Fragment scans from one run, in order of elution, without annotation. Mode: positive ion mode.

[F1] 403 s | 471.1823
mid [15-50%]: 131.0472 / 175.0384 / 176.0432 / 203.0721 / 215.0730 / 255.1068 / 283.1319 / 297.1499 | high [50-100%]: 189.0542 / 471.1834

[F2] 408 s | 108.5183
low [0-15%]: 105.0526 / 105.0897 / 105.1094 | mid [15-50%]: 86.0072 | high [50-100%]: 87.0038 / 96.0102

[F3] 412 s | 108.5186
low [0-15%]: 82.9948 / 83.3977 / 96.0124 / 97.5264 / 99.5144 | mid [15-50%]: 87.0028 | high [50-100%]: 98.5131

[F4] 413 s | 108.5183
high [50-100%]: 78.0014 / 87.0049 / 90.9484 / 96.0108

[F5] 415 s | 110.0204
low [0-15%]: 99.0146 | mid [15-50%]: 79.0120 / 88.0243 / 95.0348 | high [50-100%]: 87.0049 / 96.0108

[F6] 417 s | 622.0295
low [0-15%]: 252.9308 / 268.9236 / 288.0140 / 321.2418 / 331.9502 / 393.9688 / 477.9839 / 539.9991 | mid [15-50%]: 579.2589 | high [50-100%]: 622.0269

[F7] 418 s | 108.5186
low [0-15%]: 77.9991 | mid [15-50%]: 87.0055 | high [50-100%]: 96.0117

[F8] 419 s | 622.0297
low [0-15%]: 332.9402 / 413.9818 / 452.3412 / 477.9922 / 540.0070 / 555.1467 / 557.2462 / 558.0165 / 580.2491 | high [50-100%]: 622.0322

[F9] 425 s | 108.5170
mid [15-50%]: 95.0107 | high [50-100%]: 96.0111 / 96.9556 / 98.0133

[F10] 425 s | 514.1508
low [0-15%]: 175.0411 / 189.0492 / 243.0984 / 245.0654 / 274.0720 / 471.1281 | mid [15-50%]: 244.0608 / 273.0657 | high [50-100%]: 272.0561 / 514.1476

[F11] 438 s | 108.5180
mid [15-50%]: 96.0097 / 96.0900 / 98.0102 | high [50-100%]: 77.9991 / 87.0074 / 88.0024

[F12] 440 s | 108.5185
mid [15-50%]: 98.0122 | high [50-100%]: 87.0061 / 96.0107

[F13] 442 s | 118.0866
low [0-15%]: 91.6009 | high [50-100%]: 118.0855

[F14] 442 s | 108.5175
mid [15-50%]: 86.9876 / 87.0030 / 89.0046 / 105.0144 | high [50-100%]: 96.0096

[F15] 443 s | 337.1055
low [0-15%]: 121.1026 / 123.1212 / 127.0107 / 177.0394 / 178.0487 / 230.1008 / 311.0878 / 314.6802 / 323.6866 | high [50-100%]: 337.1079

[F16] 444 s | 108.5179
low [0-15%]: 98.9738 | mid [15-50%]: 98.0129 | high [50-100%]: 87.0046 / 96.0113

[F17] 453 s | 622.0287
low [0-15%]: 313.1147 / 324.1232 / 331.9550 / 339.9669 / 476.0015 / 477.9891 / 540.0125 / 546.9998 / 561.5442 | high [50-100%]: 622.0309

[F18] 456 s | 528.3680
low [0-15%]: 162.1039 / 259.0023 / 300.1585 / 311.2416 / 397.2884 / 433.3210 / 438.2014 / 451.3214 / 526.2086 | high [50-100%]: 528.3688

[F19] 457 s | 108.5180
mid [15-50%]: 86.9931 / 105.0145 | high [50-100%]: 87.0061 / 96.0113

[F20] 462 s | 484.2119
low [0-15%]: 159.0458 / 188.0738 / 200.0726 / 363.7289 | mid [15-50%]: 189.0537 / 243.1252 / 377.1045 / 428.1515 | high [50-100%]: 242.1172 / 484.2168

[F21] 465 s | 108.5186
low [0-15%]: 97.0094 / 97.5147 / 99.3236 / 100.2325 / 106.5384 | mid [15-50%]: 87.0066 / 96.0128 | high [50-100%]: 98.5123

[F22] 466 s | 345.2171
low [0-15%]: 138.9726 / 190.1612 / 212.0749 / 215.0750 / 225.8125 / 234.0981 | mid [15-50%]: 120.9672 / 233.0921 / 251.1016 | high [50-100%]: 345.2200

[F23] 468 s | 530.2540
low [0-15%]: 190.0579 / 204.0786 / 217.0845 / 284.1342 | mid [15-50%]: 131.0495 / 203.0707 / 283.1340 / 486.1998 | high [50-100%]: 189.0555 / 485.1931

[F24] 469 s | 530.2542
low [0-15%]: 190.0592 / 284.1408 / 363.0877 | mid [15-50%]: 203.0716 / 229.0897 / 255.1056 / 283.1319 / 486.1921 | high [50-100%]: 189.0555 / 485.1927

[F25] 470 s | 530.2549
low [0-15%]: 203.0688 / 229.0878 / 255.1004 / 286.0658 / 301.1434 / 377.1054 | mid [15-50%]: 190.0580 / 486.2006 | high [50-100%]: 189.0555 / 485.1965

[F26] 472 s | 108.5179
low [0-15%]: 87.5068 / 96.0098 / 96.5196 / 101.0070 / 106.5283 | mid [15-50%]: 87.0046 / 97.5161 | high [50-100%]: 98.5127

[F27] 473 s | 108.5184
low [0-15%]: 87.0050 / 96.5126 / 96.8515 / 99.5138 / 106.5193 / 108.5181 | mid [15-50%]: 96.0081 | high [50-100%]: 98.5142

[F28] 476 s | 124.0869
low [0-15%]: 123.0438 / 123.0990 / 124.0361 / 124.1222 | high [50-100%]: 124.0882

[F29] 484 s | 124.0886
low [0-15%]: 97.1020 / 105.9416 / 121.0239 | high [50-100%]: 124.0869

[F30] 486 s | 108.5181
low [0-15%]: 89.5108 / 96.0103 / 98.1685 | mid [15-50%]: 96.5120 / 106.5190 | high [50-100%]: 87.0046 / 97.5149 / 98.5121

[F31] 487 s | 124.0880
low [0-15%]: 120.9828 | high [50-100%]: 124.0898

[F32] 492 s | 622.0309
low [0-15%]: 245.9389 / 248.9812 / 263.9438 / 308.0080 / 340.1197 / 373.9544 / 390.1281 / 617.1559 / 619.4802 | high [50-100%]: 622.0283

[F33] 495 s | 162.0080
high [50-100%]: 79.0552 / 95.0855 / 107.0862 / 113.9656 / 117.9762 / 118.0253 / 132.9676 / 143.9985 / 146.0257 / 148.0753

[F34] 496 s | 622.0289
low [0-15%]: 290.9263 / 322.1462 / 331.9573 / 334.9324 / 340.1192 / 477.9821 / 539.9962 / 558.0312 | mid [15-50%]: 321.1514 | high [50-100%]: 622.0322

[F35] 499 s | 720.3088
low [0-15%]: 221.1191 / 222.0978 | mid [15-50%]: 132.0800 / 220.1119 / 238.1228 / 239.1311 / 361.1637 / 478.1995 | high [50-100%]: 256.1335 / 360.1611

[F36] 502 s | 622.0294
low [0-15%]: 220.9431 / 267.9441 / 289.9340 / 321.0743 / 349.9762 / 406.2258 / 430.7452 / 518.7926 / 619.4464 | high [50-100%]: 622.0321

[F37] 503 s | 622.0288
low [0-15%]: 125.9931 / 265.9497 / 393.9769 / 413.9717 / 475.9841 / 558.0502 / 573.9155 / 604.9666 | mid [15-50%]: 619.4338 | high [50-100%]: 622.0314

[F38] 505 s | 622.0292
low [0-15%]: 255.1120 / 309.9575 / 340.1135 / 393.9725 / 395.1410 / 467.1397 / 620.4512 | mid [15-50%]: 540.0125 / 619.4376 | high [50-100%]: 622.0249

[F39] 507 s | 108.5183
mid [15-50%]: 98.0147 | high [50-100%]: 87.0037 / 96.0112

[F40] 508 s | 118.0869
low [0-15%]: 85.9415 | high [50-100%]: 118.0866

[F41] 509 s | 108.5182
mid [15-50%]: 81.0262 / 98.0141 | high [50-100%]: 86.0085 / 87.0046 / 96.0100 / 106.0351

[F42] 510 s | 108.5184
mid [15-50%]: 81.9985 / 90.9070 | high [50-100%]: 87.0069 / 96.0074

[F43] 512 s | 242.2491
low [0-15%]: 88.0773 / 106.0693 / 131.0470 / 145.0632 / 159.0498 / 180.1305 / 189.0562 / 203.0953 / 233.0697 | high [50-100%]: 242.2479

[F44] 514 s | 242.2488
low [0-15%]: 83.0493 / 86.0587 / 102.0928 / 116.1066 / 158.0371 / 160.9730 / 201.9777 / 227.2041 / 230.7910 | high [50-100%]: 242.2495

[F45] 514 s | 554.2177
low [0-15%]: 123.0842 / 201.0499 / 288.0837 / 311.1089 / 339.1057 / 379.2644 / 539.5092 | mid [15-50%]: 310.1095 / 338.1032 | high [50-100%]: 554.2183

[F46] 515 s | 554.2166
low [0-15%]: 133.0878 / 190.9727 / 280.1944 / 529.4970 | mid [15-50%]: 288.0915 / 310.1121 / 339.1093 / 537.5041 | high [50-100%]: 338.1008 / 554.2159

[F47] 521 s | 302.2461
low [0-15%]: 176.0390 / 192.9175 / 213.0475 / 232.1103 / 245.0537 / 248.0117 / 267.9340 / 269.1130 / 278.9967 | high [50-100%]: 302.2494

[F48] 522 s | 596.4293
low [0-15%]: 120.9890 / 134.1024 / 466.3261 / 493.3408 / 520.4131 / 537.2923 / 538.3914 / 576.1695 | mid [15-50%]: 537.3879 | high [50-100%]: 596.4309

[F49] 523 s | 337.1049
low [0-15%]: 168.0901 / 172.0806 / 227.1900 / 241.1248 / 253.1986 / 261.1061 / 264.1345 / 312.1323 / 333.1570 | high [50-100%]: 337.1045

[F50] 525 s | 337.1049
low [0-15%]: 137.1335 / 147.1158 / 179.0003 / 266.9350 / 306.1922 / 307.1713 / 315.1779 / 315.8249 / 327.1832 | high [50-100%]: 337.1050

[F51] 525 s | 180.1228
mid [15-50%]: 157.9751 / 168.9036 / 169.1122 | high [50-100%]: 84.9597 / 144.0689 / 171.8543 / 178.1226

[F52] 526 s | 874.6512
low [0-15%]: 303.2470 / 493.3286 / 494.3351 / 597.4022 / 613.4026 / 714.4329 | mid [15-50%]: 302.2459 / 596.4053 | high [50-100%]: 595.3955

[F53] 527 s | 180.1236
mid [15-50%]: 165.1213 / 168.7891 / 168.8247 / 174.0435 | high [50-100%]: 124.0361 / 132.9678 / 169.1163 / 178.1203 / 180.1201

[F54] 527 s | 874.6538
low [0-15%]: 302.2448 / 493.3287 / 494.3358 / 597.3635 / 597.4028 / 598.4177 / 613.4031 / 636.4231 | mid [15-50%]: 596.4006 | high [50-100%]: 595.3977

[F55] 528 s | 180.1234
mid [15-50%]: 136.1183 / 137.0931 / 139.9643 / 142.9335 / 159.9758 / 167.0356 | high [50-100%]: 95.0895 / 170.0499 / 178.1268 / 180.1272

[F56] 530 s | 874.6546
low [0-15%]: 303.2507 / 493.3293 / 494.3302 / 591.1984 / 595.3395 / 597.4031 / 613.4030 | mid [15-50%]: 302.2496 / 596.3980 | high [50-100%]: 595.3970

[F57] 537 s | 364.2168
low [0-15%]: 163.0680 / 184.0594 / 210.0535 / 240.9265 / 318.1222 / 327.2648 | mid [15-50%]: 317.1796 / 335.1957 | high [50-100%]: 336.2224 / 364.2165

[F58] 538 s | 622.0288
low [0-15%]: 105.0757 / 208.9806 / 244.9240 / 246.9282 / 285.9520 / 302.2440 / 540.0015 / 619.4517 | mid [15-50%]: 619.3027 | high [50-100%]: 622.0275

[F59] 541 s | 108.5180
mid [15-50%]: 87.0066 / 95.0135 | high [50-100%]: 96.0093 / 98.0159

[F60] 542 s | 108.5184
high [50-100%]: 81.0339 / 86.0051 / 96.0100 / 98.0150 / 99.0143

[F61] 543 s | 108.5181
low [0-15%]: 86.5067 / 95.9881 / 96.0103 / 96.2468 / 99.5143 / 108.5172 | mid [15-50%]: 97.5152 / 105.0163 | high [50-100%]: 98.5132

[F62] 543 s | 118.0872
low [0-15%]: 95.5183 | high [50-100%]: 118.0866

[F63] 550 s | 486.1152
mid [15-50%]: 235.9318 / 256.2387 / 278.0541 / 321.9745 / 395.8746 / 439.9787 / 462.7001 | high [50-100%]: 229.0852 / 431.2496 / 431.9466

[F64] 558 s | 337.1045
low [0-15%]: 115.0971 / 199.1495 / 209.1967 / 224.9330 / 247.2462 / 308.1695 / 308.9057 / 319.2457 / 335.1248 | high [50-100%]: 337.1051

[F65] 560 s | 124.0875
low [0-15%]: 115.9797 | high [50-100%]: 124.0881

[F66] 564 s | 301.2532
low [0-15%]: 107.0910 / 129.1162 / 153.1286 / 257.7711 / 265.2484 / 282.2347 / 284.2851 | mid [15-50%]: 283.2831 | high [50-100%]: 282.2809 / 301.2539

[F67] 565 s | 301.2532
low [0-15%]: 128.1093 / 153.1238 / 156.0871 / 172.1790 / 231.1215 / 247.2397 / 265.2632 | mid [15-50%]: 283.2841 | high [50-100%]: 282.2805 / 301.2538

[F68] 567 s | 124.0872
low [0-15%]: 84.9595 | high [50-100%]: 124.0869

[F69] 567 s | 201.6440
mid [15-50%]: 118.0365 / 159.9700 / 162.9102 / 169.8394 / 174.9824 / 179.1279 / 190.1529 / 197.1426 | high [50-100%]: 188.1332 / 190.1289

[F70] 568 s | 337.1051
low [0-15%]: 112.0844 / 118.9621 / 124.0600 / 176.0293 / 244.9630 / 258.9173 / 271.8392 / 289.9110 / 296.1521 | high [50-100%]: 337.1067

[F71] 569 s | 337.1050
low [0-15%]: 116.9763 / 234.8461 / 236.8749 / 254.9291 / 282.2743 / 287.9457 / 308.9100 / 310.8461 / 316.3929 | high [50-100%]: 337.1065

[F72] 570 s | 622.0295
low [0-15%]: 338.1109 / 345.2350 / 413.9748 / 415.9738 / 475.9908 / 540.0089 / 558.0057 / 619.2360 | mid [15-50%]: 337.1102 | high [50-100%]: 622.0270

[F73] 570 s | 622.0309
low [0-15%]: 309.9515 / 338.1067 / 393.9737 / 413.9657 / 426.2284 / 477.9930 / 516.9937 / 540.0149 | mid [15-50%]: 337.1064 | high [50-100%]: 622.0251

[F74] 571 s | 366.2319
low [0-15%]: 84.0567 / 95.0467 / 151.0865 / 306.1442 / 306.2661 / 325.7533 / 356.2516 | mid [15-50%]: 338.2392 / 339.2423 | high [50-100%]: 366.2287

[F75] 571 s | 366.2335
low [0-15%]: 84.9560 / 138.9737 / 243.1030 / 305.2662 / 337.2285 | mid [15-50%]: 308.7632 / 320.2172 / 339.2391 | high [50-100%]: 338.2352 / 366.2285

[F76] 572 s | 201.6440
low [0-15%]: 187.9617 / 191.0353 / 197.0526 | mid [15-50%]: 161.1178 / 170.1244 / 178.8234 / 197.1389 / 199.1421 | high [50-100%]: 179.1293 / 188.1328

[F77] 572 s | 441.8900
low [0-15%]: 129.0663 / 170.1246 / 179.1263 / 226.1162 / 302.2646 / 304.2627 / 321.7581 | mid [15-50%]: 301.7521 / 441.8930 | high [50-100%]: 301.2538

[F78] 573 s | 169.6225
high [50-100%]: 124.1089 / 125.9624 / 140.9889 / 152.1356

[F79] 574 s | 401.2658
low [0-15%]: 118.0846 / 159.9971 / 242.0487 / 335.1895 / 366.1920 / 379.1751 / 381.1974 / 394.1681 / 399.2071 | high [50-100%]: 401.2616

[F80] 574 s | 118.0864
low [0-15%]: 94.9456 | high [50-100%]: 118.0872

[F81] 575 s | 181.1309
mid [15-50%]: 153.0246 / 155.9727 / 166.1464 | high [50-100%]: 132.9595 / 139.9671 / 153.9563 / 164.0833 / 178.8298 / 179.1305 / 181.1322

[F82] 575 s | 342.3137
low [0-15%]: 128.1090 / 179.1269 / 283.2812 / 302.2556 / 310.7636 / 321.7759 / 340.2335 | mid [15-50%]: 301.7578 | high [50-100%]: 282.2799 / 301.2551

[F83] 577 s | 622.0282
low [0-15%]: 144.0096 / 184.9904 / 290.9425 / 337.1110 / 337.2457 / 345.2348 / 475.9958 / 540.0037 / 558.0236 | high [50-100%]: 622.0261

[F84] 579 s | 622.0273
low [0-15%]: 217.0689 / 235.0175 / 329.9576 / 337.1057 / 415.9648 / 475.9999 / 540.0004 / 558.0160 / 620.3674 | high [50-100%]: 622.0283

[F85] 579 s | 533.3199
low [0-15%]: 220.1122 / 234.1298 / 235.1363 / 304.2621 / 313.8677 / 445.2637 / 516.3353 / 533.3157 | mid [15-50%]: 251.1603 | high [50-100%]: 250.1590

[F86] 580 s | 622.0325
low [0-15%]: 185.9512 / 213.0453 / 313.1798 / 329.1403 / 373.9759 / 427.2391 / 595.9881 | mid [15-50%]: 352.9455 / 540.0145 | high [50-100%]: 622.0274

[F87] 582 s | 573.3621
low [0-15%]: 111.0367 / 227.0978 / 424.9695 / 427.3078 / 504.6783 / 517.2471 / 527.4958 | mid [15-50%]: 187.0944 / 373.1753 | high [50-100%]: 241.2172

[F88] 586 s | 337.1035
low [0-15%]: 113.0118 / 163.1101 / 210.8948 / 241.0318 / 258.8687 / 278.1719 / 317.2481 / 335.2042 | mid [15-50%]: 335.2599 | high [50-100%]: 337.1041

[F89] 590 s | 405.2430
low [0-15%]: 161.1340 / 190.0458 / 203.0753 / 243.1046 / 293.1237 | mid [15-50%]: 229.0822 / 269.1172 / 405.2380 | high [50-100%]: 189.0557 / 255.0988

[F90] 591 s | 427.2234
low [0-15%]: 139.1560 / 202.0441 / 262.8842 / 365.8228 / 381.2057 / 381.8749 / 382.7328 / 383.3612 / 394.3728 | high [50-100%]: 427.2292

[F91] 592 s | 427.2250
low [0-15%]: 191.0615 / 237.1167 / 269.1008 / 352.9309 / 372.9012 / 382.8571 / 387.2516 / 398.1491 / 425.2897 | high [50-100%]: 427.2237

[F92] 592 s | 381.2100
low [0-15%]: 325.1213 / 332.8626 / 340.1716 / 353.3517 / 353.8575 | mid [15-50%]: 313.1352 / 325.1429 / 339.1596 / 358.0522 | high [50-100%]: 381.2059

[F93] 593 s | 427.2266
low [0-15%]: 101.0710 / 135.0965 / 161.9877 / 336.8272 / 357.8480 / 377.1205 / 382.7630 / 401.3469 | mid [15-50%]: 220.9377 | high [50-100%]: 427.2258

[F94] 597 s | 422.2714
mid [15-50%]: 163.1500 / 190.0601 / 256.1067 / 281.1125 / 282.1144 / 405.2490 | high [50-100%]: 189.0568 / 243.1019 / 255.0992 / 269.1215

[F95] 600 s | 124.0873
low [0-15%]: 115.9650 | high [50-100%]: 124.0875

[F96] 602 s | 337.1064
mid [15-50%]: 241.1925 / 261.0641 / 270.8707 / 279.0710 / 296.2845 / 314.7412 / 335.1381 / 335.3231 | high [50-100%]: 305.8953 / 335.1830

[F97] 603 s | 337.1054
low [0-15%]: 187.1631 / 190.0633 / 215.0872 / 241.2163 / 261.0511 / 308.8637 / 317.1804 | mid [15-50%]: 312.0901 / 335.1784 | high [50-100%]: 337.1021

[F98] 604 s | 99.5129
mid [15-50%]: 74.9397 / 88.0034 / 89.0054 / 97.0089 / 98.0077 | high [50-100%]: 96.0105

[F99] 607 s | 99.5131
low [0-15%]: 97.8837 | mid [15-50%]: 78.9991 / 87.0032 / 96.0119 / 98.0071 | high [50-100%]: 88.0060 / 97.0101

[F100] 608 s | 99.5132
mid [15-50%]: 87.0046 / 96.0106 | high [50-100%]: 97.0113

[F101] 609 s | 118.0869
low [0-15%]: 100.0142 / 103.9537 | mid [15-50%]: 94.9455 | high [50-100%]: 118.0877

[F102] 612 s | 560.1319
low [0-15%]: 225.0456 / 227.0430 / 300.0685 / 301.0582 / 357.0734 / 358.0651 / 373.0968 / 374.0994 / 375.1008 | high [50-100%]: 560.1317

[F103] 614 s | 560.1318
low [0-15%]: 225.0420 / 227.0470 / 299.0706 / 302.0557 / 358.0731 / 372.1016 / 373.0971 / 374.0998 / 375.0962 | high [50-100%]: 560.1320

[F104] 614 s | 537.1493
mid [15-50%]: 223.0638 / 225.0434 / 285.0103 / 286.0124 / 299.0602 / 356.0698 / 372.1040 / 373.1002 | high [50-100%]: 355.0688 / 371.1003

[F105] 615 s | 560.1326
low [0-15%]: 223.0669 / 224.0633 / 287.0048 / 356.8331 / 357.0654 / 358.0598 / 373.0913 / 374.1007 / 375.0991 | high [50-100%]: 560.1329

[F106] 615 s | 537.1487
mid [15-50%]: 211.0076 / 267.0016 / 356.0648 / 357.0742 / 371.0974 | high [50-100%]: 223.0639 / 225.0434 / 285.0100 / 299.0605 / 355.0714

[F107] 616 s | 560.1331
mid [15-50%]: 184.1208 / 261.0255 / 281.0810 / 306.2751 / 321.2741 / 373.0889 / 437.0559 / 512.3310 | high [50-100%]: 558.4423 / 560.1277

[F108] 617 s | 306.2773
low [0-15%]: 81.0746 / 162.0389 / 184.8840 / 210.9198 / 238.9133 / 243.9235 / 249.9165 / 258.8902 / 275.8051 | high [50-100%]: 306.2804

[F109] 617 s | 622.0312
low [0-15%]: 164.9604 / 183.9590 / 353.9619 / 477.9942 / 540.0127 / 551.9215 / 562.5099 / 619.3722 | mid [15-50%]: 337.1010 | high [50-100%]: 622.0290

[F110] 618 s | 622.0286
low [0-15%]: 125.9879 / 204.1653 / 213.0528 / 295.0045 / 371.9685 / 433.7041 / 539.0233 / 540.0034 / 620.4722 | high [50-100%]: 622.0277

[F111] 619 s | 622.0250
low [0-15%]: 212.9082 / 252.8328 / 287.9518 / 311.9484 / 371.9650 / 413.9876 / 540.0190 / 556.8610 / 604.8965 | high [50-100%]: 622.0256

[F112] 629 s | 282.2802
low [0-15%]: 207.8803 / 240.2389 / 241.8795 / 257.8906 | mid [15-50%]: 81.0728 / 233.9021 / 261.8931 / 266.2536 / 276.9129 | high [50-100%]: 282.2803

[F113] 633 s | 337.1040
low [0-15%]: 204.8907 / 222.8663 / 248.8560 / 295.9394 / 308.9087 / 321.9272 / 326.9102 / 335.1845 | high [50-100%]: 337.1035

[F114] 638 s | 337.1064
mid [15-50%]: 151.1484 / 279.0992 / 335.2586 | high [50-100%]: 131.9774 / 141.0796 / 221.2498 / 256.0664 / 266.2484 / 314.8287 / 332.9586

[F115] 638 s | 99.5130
mid [15-50%]: 87.0030 / 88.0026 / 88.0252 / 98.0088 | high [50-100%]: 97.0102

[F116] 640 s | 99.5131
low [0-15%]: 87.0052 | mid [15-50%]: 88.0065 / 96.0110 / 98.0127 | high [50-100%]: 97.0117

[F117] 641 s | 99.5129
low [0-15%]: 89.0029 / 96.0119 / 98.0090 | mid [15-50%]: 88.0058 | high [50-100%]: 97.0096

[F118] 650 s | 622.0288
low [0-15%]: 191.9556 / 245.9395 / 247.9308 / 297.8793 / 351.9609 / 393.9720 / 520.4213 / 554.6404 / 555.1688 | high [50-100%]: 622.0289

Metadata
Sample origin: Citrus sinensis
Instrument: maXis 4G
Preparation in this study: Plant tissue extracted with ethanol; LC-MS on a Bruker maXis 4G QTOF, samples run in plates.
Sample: genotype: rootstock: 897 (Cleo x Flying Dragon Trifoliate); health: Sick; strain: Ruby Red; hlb disease rating: 4; material: Roots
Dataset: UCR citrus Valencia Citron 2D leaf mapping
